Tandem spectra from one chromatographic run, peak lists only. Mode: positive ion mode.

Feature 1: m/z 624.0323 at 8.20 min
MZ: 475.994 477.989 540.006 558.015 622.029
Int.: 4 5 14 5 100

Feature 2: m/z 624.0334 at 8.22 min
MZ: 455.986 477.988 540.005 558.016 622.029
Int.: 4 5 14 5 100

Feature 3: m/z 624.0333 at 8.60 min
MZ: 477.988 540.005 622.029
Int.: 5 12 100

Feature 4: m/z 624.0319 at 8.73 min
MZ: 477.989 540.004 558.018 622.029
Int.: 7 12 5 100

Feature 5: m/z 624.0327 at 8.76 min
MZ: 393.970 475.993 477.988 540.005 558.015 622.029
Int.: 4 4 6 13 5 100

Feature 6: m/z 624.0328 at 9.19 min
MZ: 477.990 540.006 558.015 622.029
Int.: 5 12 4 100

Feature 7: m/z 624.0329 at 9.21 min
MZ: 393.971 477.989 540.006 558.015 622.029
Int.: 4 6 14 5 100

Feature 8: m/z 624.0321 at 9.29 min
MZ: 477.988 540.007 622.029
Int.: 5 12 100

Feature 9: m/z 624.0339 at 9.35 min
MZ: 393.970 477.988 540.005 558.017 622.029
Int.: 4 7 14 4 100

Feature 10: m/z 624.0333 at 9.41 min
MZ: 477.989 540.006 558.015 622.029 624.034
Int.: 6 14 5 100 4

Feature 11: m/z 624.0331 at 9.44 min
MZ: 477.990 540.005 558.015 622.029
Int.: 6 15 4 100

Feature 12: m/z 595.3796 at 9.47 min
MZ: 100.992 152.052 171.063 213.083 297.062 301.141 312.848 315.071 316.073 317.113 317.237 320.122 355.127 357.888 423.118 430.720 441.993 451.860 512.856 554.502 568.851 595.378
Int.: 10 10 10 10 17 12 9 15 10 33 9 10 10 12 10 9 10 10 10 9 11 100

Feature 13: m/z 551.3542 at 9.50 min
MZ: 127.033 138.030 175.001 190.048 221.957 244.910 249.209 263.868 267.029 268.056 275.165 275.211 299.689 299.972 301.139 302.144 337.016 340.176 345.198 375.799 549.291 551.352
Int.: 6 7 7 6 7 7 6 7 6 7 6 8 9 7 6 12 7 7 6 6 6 100

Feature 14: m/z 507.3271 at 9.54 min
MZ: 190.969 209.081 222.941 259.114 261.105 299.187 302.142 308.996 310.157 311.194 313.006 319.155 327.170 327.850 337.176 378.849 407.238 437.196 478.336 478.845 490.292 507.326
Int.: 8 8 8 9 8 9 10 11 8 19 10 10 9 8 10 8 11 9 12 8 11 100

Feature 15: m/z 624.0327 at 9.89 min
MZ: 475.993 477.990 540.005 622.029
Int.: 4 5 12 100

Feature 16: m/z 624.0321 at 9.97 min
MZ: 477.988 540.006 558.017 622.029
Int.: 5 14 5 100

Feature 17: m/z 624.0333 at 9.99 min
MZ: 477.990 540.005 558.016 622.029
Int.: 5 14 5 100

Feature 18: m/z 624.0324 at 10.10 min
MZ: 477.989 540.006 558.015 622.029
Int.: 6 14 4 100

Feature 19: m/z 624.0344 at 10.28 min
MZ: 477.988 540.006 622.029
Int.: 5 11 100

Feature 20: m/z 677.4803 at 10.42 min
MZ: 111.037 185.009 232.173 243.137 270.140 303.189 318.896 320.087 355.223 357.148 386.041 410.031 451.188 470.013 489.091 494.867 506.131 507.110 521.236 550.764 577.789 677.480
Int.: 10 9 11 10 10 9 10 12 12 10 10 9 9 10 9 10 10 10 13 10 10 100

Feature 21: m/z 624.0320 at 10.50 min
MZ: 393.969 477.989 540.005 558.016 622.030
Int.: 5 6 14 5 100

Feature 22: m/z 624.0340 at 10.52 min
MZ: 477.990 540.006 622.029
Int.: 6 13 100

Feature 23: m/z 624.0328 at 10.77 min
MZ: 477.988 540.005 558.015 622.029
Int.: 6 11 4 100

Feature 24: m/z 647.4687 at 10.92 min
MZ: 95.086 133.117 162.904 184.888 187.067 201.125 205.042 270.863 350.697 358.912 371.259 379.725 385.764 424.895 441.150 458.246 465.697 469.096 526.733 529.643 644.009 647.467
Int.: 16 13 11 19 9 9 10 10 12 9 11 9 11 10 10 10 10 10 9 11 13 100

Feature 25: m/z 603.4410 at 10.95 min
MZ: 170.986 189.005 189.968 249.180 253.080 277.260 325.235 333.260 336.135 342.780 345.280 350.865 407.852 410.063 429.813 431.897 463.952 469.208 528.673 532.175 558.023 603.440
Int.: 6 7 6 7 6 6 6 5 8 6 6 6 7 6 5 5 6 6 7 6 6 100

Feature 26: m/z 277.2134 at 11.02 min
MZ: 96.087 99.988 123.083 129.095 134.940 137.098 149.022 150.024 151.147 154.893 156.892 169.014 174.905 176.889 178.166 183.003 184.890 186.915 191.079 210.919 246.901 255.912
Int.: 9 9 8 10 8 8 100 9 8 8 12 9 8 9 8 8 9 8 9 9 8 11

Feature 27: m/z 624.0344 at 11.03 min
MZ: 477.990 540.006 558.016 622.029
Int.: 5 11 5 100

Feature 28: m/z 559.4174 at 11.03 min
MZ: 136.161 140.051 154.894 177.122 197.074 211.040 225.194 232.992 259.152 261.848 276.810 303.130 311.121 313.270 338.195 359.805 385.206 391.009 412.793 464.338 470.001 559.415
Int.: 9 9 10 10 9 9 9 9 10 11 9 11 12 10 10 8 10 9 9 10 9 100

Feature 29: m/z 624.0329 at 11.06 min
MZ: 477.986 540.004 558.015 622.029 624.033
Int.: 7 12 5 100 5

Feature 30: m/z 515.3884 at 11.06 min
MZ: 110.021 127.057 141.017 189.853 197.136 198.873 229.127 276.982 301.158 311.865 316.243 316.851 320.101 329.685 349.172 352.804 355.040 366.719 397.220 402.766 409.805 515.388
Int.: 9 11 8 7 11 7 10 7 7 9 8 10 8 7 10 8 9 12 8 7 8 100

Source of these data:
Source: Homo sapiens
Instrument: maXis
Study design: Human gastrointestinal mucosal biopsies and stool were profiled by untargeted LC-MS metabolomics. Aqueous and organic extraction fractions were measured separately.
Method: aqueous extract, maXis
Material: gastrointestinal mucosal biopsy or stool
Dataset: Human dataset
